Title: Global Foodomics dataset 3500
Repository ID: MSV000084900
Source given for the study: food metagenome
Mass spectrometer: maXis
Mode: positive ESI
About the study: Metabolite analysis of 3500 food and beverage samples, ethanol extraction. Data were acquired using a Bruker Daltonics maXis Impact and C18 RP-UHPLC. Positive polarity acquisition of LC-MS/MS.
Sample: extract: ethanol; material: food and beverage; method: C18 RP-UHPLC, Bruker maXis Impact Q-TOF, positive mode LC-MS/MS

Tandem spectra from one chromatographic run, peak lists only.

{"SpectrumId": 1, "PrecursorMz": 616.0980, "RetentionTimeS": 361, "mz_values": [86.0997, 226.1187, 287.9428, 331.9662, 349.9668, 355.1596, 393.9753, 413.9773, 415.9706, 435.2617, 435.9799, 455.9788, 475.9930, 477.9904, 540.0062, 558.0202], "intensity_values": [1175, 1733, 1533, 1132, 1103, 1376, 2993, 1376, 2163, 1118, 1776, 1648, 2421, 3682, 10000, 6216]}

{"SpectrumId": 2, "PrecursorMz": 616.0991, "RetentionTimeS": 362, "mz_values": [289.9394, 290.9211, 331.9554, 393.9759, 413.9772, 415.9664, 455.9872, 475.9932, 477.9918, 540.0046, 549.6376, 558.0127], "intensity_values": [2307, 1987, 1475, 3958, 1666, 2068, 2500, 2196, 6826, 10000, 1475, 3220]}

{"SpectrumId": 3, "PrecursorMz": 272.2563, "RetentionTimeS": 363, "mz_values": [84.9628, 86.0635, 88.0799, 100.0775, 104.0748, 160.9218, 254.2453, 255.2496, 256.2569, 272.2580], "intensity_values": [496, 1436, 531, 1378, 601, 712, 10000, 1530, 1027, 2766]}

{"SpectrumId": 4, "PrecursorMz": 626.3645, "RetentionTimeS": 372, "mz_values": [129.1017, 136.0756, 393.9706, 394.9700, 477.0004, 478.9906, 540.0065, 541.0088, 542.0070, 559.0212, 622.0316, 623.0317, 624.0330], "intensity_values": [297, 259, 228, 205, 244, 317, 368, 1082, 233, 349, 487, 10000, 2771]}

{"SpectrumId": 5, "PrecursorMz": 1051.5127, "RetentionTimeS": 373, "mz_values": [70.0700, 166.0838, 187.1486, 199.1058, 200.1085, 217.1311, 218.1335, 227.1019, 228.1072, 245.1265, 265.1560, 266.1556, 298.1742, 326.1706, 327.1678, 414.1999, 415.2026, 443.2421, 471.2243, 472.2274, 473.2274, 491.2510, 492.2517, 493.2508, 533.2869, 542.2944, 561.2719, 570.2917, 571.2959, 735.3690, 736.3781, 737.3729, 806.4352, 886.4350, 887.4267, 888.4392], "intensity_values": [424, 325, 311, 574, 311, 1984, 336, 4937, 698, 1885, 1060, 373, 1318, 4541, 789, 3252, 603, 387, 2163, 815, 756, 10000, 2389, 840, 391, 862, 1038, 2374, 756, 5889, 2957, 826, 343, 683, 347, 526]}

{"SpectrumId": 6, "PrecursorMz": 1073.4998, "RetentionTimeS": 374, "mz_values": [135.0028, 227.1099, 1073.4919], "intensity_values": [562, 429, 10000]}

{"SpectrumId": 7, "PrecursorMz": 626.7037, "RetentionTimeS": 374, "mz_values": [84.0829, 110.0724, 125.9910, 129.1028, 136.0767, 206.9701, 212.1338, 226.1518, 230.1488, 235.1441, 239.1515, 245.9353, 256.1470, 266.1193, 284.1356, 290.9221, 331.9563, 389.1785, 394.9752, 405.7285, 413.9714, 415.9743, 476.9887, 477.9917, 478.9937, 479.9928, 489.2976, 540.0109, 541.0090, 542.0100, 550.3344, 559.0234, 622.0373, 623.0321, 624.0320, 625.0338], "intensity_values": [603, 266, 289, 970, 554, 236, 273, 266, 266, 346, 245, 247, 478, 252, 367, 423, 249, 249, 339, 284, 289, 402, 296, 538, 591, 372, 316, 386, 2028, 1120, 293, 538, 418, 10000, 8643, 1658]}

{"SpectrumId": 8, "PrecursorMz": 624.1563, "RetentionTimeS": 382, "mz_values": [393.9682, 455.9872, 475.9925, 477.9883, 540.0054, 558.0153, 622.0283], "intensity_values": [219, 203, 246, 367, 1027, 342, 10000]}

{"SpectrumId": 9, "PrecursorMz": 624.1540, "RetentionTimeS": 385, "mz_values": [393.9700, 475.9923, 477.9894, 540.0056, 558.0151, 622.0289], "intensity_values": [220, 231, 423, 1082, 325, 10000]}

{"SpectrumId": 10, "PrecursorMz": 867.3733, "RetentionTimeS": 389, "mz_values": [135.0032, 437.1931, 438.1985, 453.1655, 454.1699, 455.1672, 456.1686, 605.5492, 749.6763], "intensity_values": [203, 646, 262, 10000, 3489, 1147, 227, 475, 243]}

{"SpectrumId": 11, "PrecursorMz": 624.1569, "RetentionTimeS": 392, "mz_values": [393.9697, 455.9856, 475.9919, 477.9881, 540.0054, 558.0158, 622.0286], "intensity_values": [231, 205, 224, 368, 1087, 363, 10000]}

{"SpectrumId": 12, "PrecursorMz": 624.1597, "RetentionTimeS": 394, "mz_values": [393.9693, 477.9882, 540.0051, 558.0168, 622.0286], "intensity_values": [231, 439, 1100, 329, 10000]}

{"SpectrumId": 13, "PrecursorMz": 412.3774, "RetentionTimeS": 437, "mz_values": [84.0866, 86.0712, 102.0931, 123.1189, 255.2299, 256.2333, 272.2555, 273.2541, 312.2885, 313.2894, 412.3753], "intensity_values": [670, 482, 1947, 1072, 10000, 2196, 2656, 579, 9097, 2935, 4961]}

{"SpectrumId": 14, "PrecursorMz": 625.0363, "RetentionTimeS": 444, "mz_values": [393.9693, 455.9869, 475.9916, 477.9881, 540.0045, 558.0172, 622.0285, 623.0319], "intensity_values": [253, 211, 243, 464, 1119, 345, 10000, 1753]}

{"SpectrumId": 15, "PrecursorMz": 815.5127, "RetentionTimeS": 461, "mz_values": [184.0723, 185.0758, 631.5681, 754.9655, 812.5985, 815.5152], "intensity_values": [8838, 1017, 422, 286, 337, 10000]}

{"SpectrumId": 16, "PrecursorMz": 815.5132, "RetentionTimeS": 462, "mz_values": [124.9977, 135.0038, 184.0717, 185.0749, 207.9955, 606.5506, 631.5704, 812.5958, 812.6572, 815.5140], "intensity_values": [302, 181, 6055, 500, 153, 217, 296, 151, 165, 10000]}

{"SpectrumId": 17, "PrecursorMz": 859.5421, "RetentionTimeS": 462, "mz_values": [226.9452, 859.5417], "intensity_values": [246, 10000]}

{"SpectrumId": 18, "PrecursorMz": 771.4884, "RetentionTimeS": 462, "mz_values": [86.0995, 184.0721, 185.0775, 563.5389, 709.5137, 710.5215, 768.5919, 769.5956, 771.4879], "intensity_values": [161, 3213, 229, 218, 615, 362, 457, 174, 10000]}

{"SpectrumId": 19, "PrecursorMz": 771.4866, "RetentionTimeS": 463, "mz_values": [135.0020, 146.9792, 184.0721, 185.0750, 563.5391, 633.5823, 709.5086, 768.5909, 769.5883, 771.4875], "intensity_values": [94, 89, 2123, 160, 114, 123, 328, 324, 161, 10000]}

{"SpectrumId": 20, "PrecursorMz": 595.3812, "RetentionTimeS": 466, "mz_values": [184.0719, 185.0814, 198.0035, 595.3821], "intensity_values": [328, 162, 124, 10000]}

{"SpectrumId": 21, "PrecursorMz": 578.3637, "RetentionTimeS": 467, "mz_values": [135.0013, 136.0755, 157.1371, 173.1306, 578.3619], "intensity_values": [327, 416, 368, 282, 10000]}

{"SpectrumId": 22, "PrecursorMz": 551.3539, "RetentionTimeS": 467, "mz_values": [465.2452, 551.3551], "intensity_values": [233, 10000]}

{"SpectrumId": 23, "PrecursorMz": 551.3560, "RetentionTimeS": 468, "mz_values": [199.0948, 551.3542], "intensity_values": [118, 10000]}

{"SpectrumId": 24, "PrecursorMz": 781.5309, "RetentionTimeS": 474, "mz_values": [86.0607, 120.9691, 184.0713, 206.0181, 781.5287], "intensity_values": [558, 404, 2444, 807, 10000]}

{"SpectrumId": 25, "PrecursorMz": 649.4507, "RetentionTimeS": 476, "mz_values": [649.3535, 649.4500], "intensity_values": [195, 10000]}

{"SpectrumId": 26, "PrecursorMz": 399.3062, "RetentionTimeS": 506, "mz_values": [283.2631, 311.2940, 312.2967, 399.3044], "intensity_values": [696, 10000, 1092, 5283]}

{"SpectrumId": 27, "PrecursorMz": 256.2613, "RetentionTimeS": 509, "mz_values": [88.0802, 102.0928, 116.1092, 137.0949, 256.2608], "intensity_values": [1107, 1709, 516, 637, 10000]}

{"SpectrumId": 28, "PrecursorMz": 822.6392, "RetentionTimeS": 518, "mz_values": [146.9829, 184.0726, 185.0788, 640.6110, 761.5336, 764.6003, 822.6388], "intensity_values": [784, 10000, 1042, 640, 438, 1267, 1054]}

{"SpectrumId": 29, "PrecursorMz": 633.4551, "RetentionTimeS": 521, "mz_values": [109.1021, 633.4536], "intensity_values": [348, 10000]}

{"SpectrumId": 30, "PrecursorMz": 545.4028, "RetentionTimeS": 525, "mz_values": [135.0040, 545.4031], "intensity_values": [340, 10000]}

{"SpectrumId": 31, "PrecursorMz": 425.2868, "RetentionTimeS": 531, "mz_values": [162.9454, 311.2965, 425.2845], "intensity_values": [414, 497, 10000]}

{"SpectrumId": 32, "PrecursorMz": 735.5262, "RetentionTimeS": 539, "mz_values": [184.0717, 185.0784, 591.5648, 735.5199], "intensity_values": [10000, 712, 566, 5620]}

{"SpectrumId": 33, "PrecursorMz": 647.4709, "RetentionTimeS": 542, "mz_values": [174.9505, 184.0726, 645.4330, 647.4681], "intensity_values": [444, 1971, 467, 10000]}

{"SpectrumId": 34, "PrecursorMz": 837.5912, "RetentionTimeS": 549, "mz_values": [64.9846, 86.1028, 146.9827, 184.0712, 185.0752, 207.9986, 650.5852, 651.5305, 651.5954, 652.5461, 652.5842, 653.5444, 654.5568, 655.5638, 656.5726, 710.5164, 747.5046, 768.6136, 769.5939, 774.5789, 775.5783, 776.5891, 778.5411, 833.6451, 834.6474, 835.5590, 837.5945], "intensity_values": [344, 710, 1304, 10000, 511, 819, 828, 534, 873, 367, 394, 742, 625, 710, 991, 371, 398, 398, 625, 933, 919, 760, 534, 643, 873, 344, 4949]}

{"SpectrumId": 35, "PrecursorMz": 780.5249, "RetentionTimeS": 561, "mz_values": [86.0640, 120.9677, 146.9811, 184.0723, 185.0720, 206.0173, 207.9988, 575.5148, 576.5099, 577.5172, 579.5277, 597.4775, 598.4886, 598.5480, 599.5038, 601.5178, 602.5210, 696.4636, 722.5425, 723.5443, 725.5099], "intensity_values": [787, 2461, 3694, 10000, 632, 2275, 651, 818, 1097, 1097, 1774, 558, 856, 1035, 1780, 3564, 905, 521, 1011, 558, 1903]}

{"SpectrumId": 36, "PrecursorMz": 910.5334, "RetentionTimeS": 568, "mz_values": [184.0708, 283.0157, 284.0255, 286.9834, 301.0234, 303.9826, 305.9772, 306.9846, 629.5526, 649.5298, 653.5581, 709.5099, 768.5883, 769.6006, 810.5876, 908.5521, 910.5231], "intensity_values": [665, 10000, 983, 709, 616, 647, 7007, 1399, 560, 989, 479, 833, 846, 864, 740, 585, 4148]}

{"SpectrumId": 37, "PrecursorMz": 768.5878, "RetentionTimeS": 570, "mz_values": [86.1000, 126.0562, 146.9816, 184.0715, 185.0753, 186.0738, 204.0840, 264.2682, 563.5399, 564.5405, 585.5164, 707.4998, 709.5118, 710.5151, 711.5189, 766.5759, 768.5878], "intensity_values": [367, 263, 530, 10000, 549, 640, 457, 587, 725, 306, 311, 347, 2135, 859, 266, 329, 1719]}

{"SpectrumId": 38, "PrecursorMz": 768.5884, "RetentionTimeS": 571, "mz_values": [86.1003, 125.0011, 126.0552, 146.9806, 184.0718, 185.0752, 186.0751, 204.0862, 264.2664, 563.5379, 564.5442, 585.5286, 709.5129, 710.5167, 711.5223, 766.5692, 768.5944], "intensity_values": [534, 212, 204, 732, 10000, 968, 338, 479, 405, 532, 457, 271, 1404, 536, 213, 346, 1259]}

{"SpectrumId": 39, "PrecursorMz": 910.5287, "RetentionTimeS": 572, "mz_values": [184.0713, 283.0183, 284.0162, 305.9789, 306.9809, 307.9794, 341.3035, 627.5321, 631.5557, 752.5189, 768.5880, 769.5781, 782.5676, 810.5978, 908.5105, 910.5327], "intensity_values": [927, 10000, 667, 7769, 920, 546, 520, 603, 736, 539, 850, 495, 495, 571, 584, 4226]}

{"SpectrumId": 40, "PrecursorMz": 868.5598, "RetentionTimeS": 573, "mz_values": [95.0901, 146.9811, 184.0697, 186.0736, 207.9941, 305.9745, 605.5491, 606.5507, 627.5322, 628.5363, 751.5278, 752.5370, 753.5200, 810.5988, 811.6028, 812.6052, 868.5563], "intensity_values": [519, 2646, 1038, 1006, 519, 1365, 3049, 2422, 1351, 865, 2888, 1115, 871, 10000, 3132, 1070, 929]}
